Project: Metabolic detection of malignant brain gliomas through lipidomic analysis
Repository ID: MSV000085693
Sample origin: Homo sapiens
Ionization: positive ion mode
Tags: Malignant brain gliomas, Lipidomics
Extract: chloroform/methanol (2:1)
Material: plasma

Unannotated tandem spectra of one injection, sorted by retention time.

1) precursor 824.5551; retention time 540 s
strong (>30%): 86.0972 184.0735 824.5509
medium (5-30%): 71.0737 125.0002 162.9560 198.0893 765.4802 766.4814
weak (<5%): 60.0817 67.0552 157.1720 171.8787 185.0767 310.0146 429.6732

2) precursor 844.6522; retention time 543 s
strong (>30%): 184.0735
medium (5-30%): 86.0971 125.0000 786.6011 787.6046
weak (<5%): 60.0816 185.0774

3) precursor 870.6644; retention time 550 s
strong (>30%): 184.0735
medium (5-30%): 86.0971 125.0001 812.6161 813.6218
weak (<5%): 185.0772

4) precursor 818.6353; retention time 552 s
strong (>30%): 184.0735
medium (5-30%): 86.0970 125.0002 760.5834
weak (<5%): 60.0816 185.0775 761.5859

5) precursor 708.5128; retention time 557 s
strong (>30%): 383.1408 439.2036 495.2670 551.3287 663.4542
medium (5-30%): 57.0708 327.0776 384.1455 440.2068 496.2697 552.3331 607.3907 608.3933 664.4583 708.5110
weak (<5%): 59.0612 147.1177 251.0477 328.0844

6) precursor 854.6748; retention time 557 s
strong (>30%): 184.0736
medium (5-30%): 86.0971 125.0001 796.6226
weak (<5%): 60.0816 185.0773 797.6232

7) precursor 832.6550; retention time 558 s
strong (>30%): 184.0736
medium (5-30%): 86.0971 125.0000 146.9820 774.6037
weak (<5%): 60.0815 649.5147 775.6016

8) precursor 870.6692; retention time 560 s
strong (>30%): 184.0736
medium (5-30%): 86.0973 125.0002 812.6352
weak (<5%): 185.0770 811.5898

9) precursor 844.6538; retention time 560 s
strong (>30%): 184.0736
medium (5-30%): 86.0971 125.0002 786.6019 787.6058
weak (<5%): 60.0817 146.9820 185.0773

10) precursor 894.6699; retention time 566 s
strong (>30%): 184.0735
medium (5-30%): 86.0971 125.0001 836.6163 837.6195
weak (<5%): 185.0772

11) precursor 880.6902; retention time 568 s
strong (>30%): 184.0736
medium (5-30%): 86.0971 125.0002 822.6351 823.6423
weak (<5%): 91.9359 185.0767

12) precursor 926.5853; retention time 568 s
strong (>30%): 86.0972 146.9821 675.5335 858.5981 859.6011
medium (5-30%): 184.0734 676.5350
weak (<5%): 67.0547 71.0738 76.8846 81.0706 91.0550 93.0703 118.0542 119.0858 127.8806 137.0184 155.1513 184.0597 257.9337 433.9099 799.5186 850.5438

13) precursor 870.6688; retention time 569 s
strong (>30%): 184.0736
medium (5-30%): 86.0971 125.0002 812.6176 813.6206
weak (<5%): 185.0771

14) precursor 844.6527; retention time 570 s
strong (>30%): 184.0736
medium (5-30%): 86.0971 125.0000 786.6003
weak (<5%): 146.9818 385.2733 787.6013

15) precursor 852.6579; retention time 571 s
strong (>30%): 184.0736
medium (5-30%): 86.0971 125.0001 794.6063
weak (<5%): 60.0816 185.0765 795.6099

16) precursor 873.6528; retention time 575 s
strong (>30%): 184.0735
medium (5-30%): 86.0971 125.0000 185.0770 186.0780 814.6222
weak (<5%): 87.1003 104.1076 815.6244 873.6545

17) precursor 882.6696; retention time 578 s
strong (>30%): 184.0736
medium (5-30%): 86.0971 125.0004 824.6174 825.6177

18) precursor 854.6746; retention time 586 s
strong (>30%): 184.0735
medium (5-30%): 86.0971 125.0001 796.6213 797.6249
weak (<5%): 60.0816 185.0771

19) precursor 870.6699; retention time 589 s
strong (>30%): 184.0736
medium (5-30%): 86.0971 125.0001 812.6161 813.6151
weak (<5%): 185.0771

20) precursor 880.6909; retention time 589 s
strong (>30%): 184.0736
medium (5-30%): 86.0972 125.0002 822.6388 823.6393
weak (<5%): 185.0771

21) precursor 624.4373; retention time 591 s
strong (>30%): 588.4596 624.4370
medium (5-30%): 589.4648
weak (<5%): 57.0706 59.0612 81.0702 88.1127 103.8951 109.1017 337.7961 372.8939

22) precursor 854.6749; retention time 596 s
strong (>30%): 184.0736
medium (5-30%): 86.0972 125.0003 796.6217 797.6223
weak (<5%): 60.0818 185.0775

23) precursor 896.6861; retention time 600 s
strong (>30%): 184.0736
medium (5-30%): 86.0971 125.0002 838.6323 839.6349
weak (<5%): 185.0774

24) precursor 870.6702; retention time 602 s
strong (>30%): 184.0736
medium (5-30%): 86.0971 125.0001 812.6171 813.6207
weak (<5%): 95.0861 146.9816 185.0774 811.5519

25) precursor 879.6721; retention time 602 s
strong (>30%): 184.0736
medium (5-30%): 86.0971 124.9999
weak (<5%): 879.6671

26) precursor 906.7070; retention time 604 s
strong (>30%): 184.0737
medium (5-30%): 86.0972 125.0002 848.6536 849.6554
weak (<5%): 185.0770

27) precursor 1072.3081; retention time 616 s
strong (>30%): 91.0580 167.0556 225.0430 285.0098 299.0620 355.0702 359.0286 371.1014 429.0889 445.1205
medium (5-30%): 149.0451 223.0638 239.0951 266.9986 268.9789 281.0506 283.0306 286.0109 297.0838 300.0634 303.0202 324.9852 341.0149 342.9973 344.9758 356.0710 360.0287 372.1023 373.0800 430.0898 446.1224 503.1089
weak (<5%): 221.0851 227.0222 415.0369 469.3309

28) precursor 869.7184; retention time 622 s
strong (>30%): 184.0737
medium (5-30%): 86.0972 125.0001 811.6742
weak (<5%): 146.9820 185.0770 812.6766

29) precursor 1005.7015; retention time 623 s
strong (>30%): 199.0757 219.1745 255.1381 311.2010
medium (5-30%): 203.1435 220.1777 256.1413 312.2043 367.2628
weak (<5%): 200.0786 253.1222 309.1857 764.4265 820.4862

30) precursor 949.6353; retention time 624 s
strong (>30%): 219.1745 255.1380
medium (5-30%): 199.0757 203.1436 220.1777 311.2012
weak (<5%): 163.1120 820.4880

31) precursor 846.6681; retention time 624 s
strong (>30%): 184.0736
medium (5-30%): 86.0971 125.0001 788.6169
weak (<5%): 60.0816 185.0770 789.6208

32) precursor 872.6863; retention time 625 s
strong (>30%): 184.0736
medium (5-30%): 86.0971 125.0002 185.0773 814.6330 815.6364
weak (<5%): 813.6750

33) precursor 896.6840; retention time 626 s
strong (>30%): 184.0735
medium (5-30%): 86.0971 125.0001 838.6320 839.6350
weak (<5%): 185.0771

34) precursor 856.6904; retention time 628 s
strong (>30%): 184.0735
medium (5-30%): 86.0971 125.0001 798.6383
weak (<5%): 60.0817 104.1074 185.0770 799.6402

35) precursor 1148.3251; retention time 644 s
strong (>30%): 91.0580 167.0556 225.0431 285.0099 286.0101 299.0618 355.0702 356.0710 359.0287 371.1014 372.1022 429.0891
medium (5-30%): 149.0452 223.0638 226.0434 239.0950 266.9995 268.9778 281.0507 283.0290 287.0081 297.0822 300.0627 301.0601 344.9760 357.0685 360.0294 361.0267 373.1023 430.0895 431.0873 445.1205 446.1216 447.1179 503.1083 504.1096

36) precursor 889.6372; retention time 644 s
strong (>30%): 86.0971 146.9820 638.5849 821.6503 822.6539
medium (5-30%): 184.0736 639.5889 762.5782 763.5822 889.6440
weak (<5%): 71.0736 598.5926

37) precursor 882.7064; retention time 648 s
strong (>30%): 184.0737
medium (5-30%): 86.0972 125.0002 824.6537 825.6578
weak (<5%): 104.1076 185.0769

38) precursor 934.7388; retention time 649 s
strong (>30%): 184.0736
medium (5-30%): 86.0971 125.0002 876.6846 877.6896
weak (<5%): 185.0771

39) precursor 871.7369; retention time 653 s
strong (>30%): 184.0736
medium (5-30%): 86.0972 125.0002 813.6851
weak (<5%): 185.0775 814.6891

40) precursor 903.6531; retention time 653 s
strong (>30%): 86.0971 184.0736 835.6666
medium (5-30%): 125.0002 146.9821 185.0771 652.6006 653.6050 776.5955 836.6722
weak (<5%): 71.0738
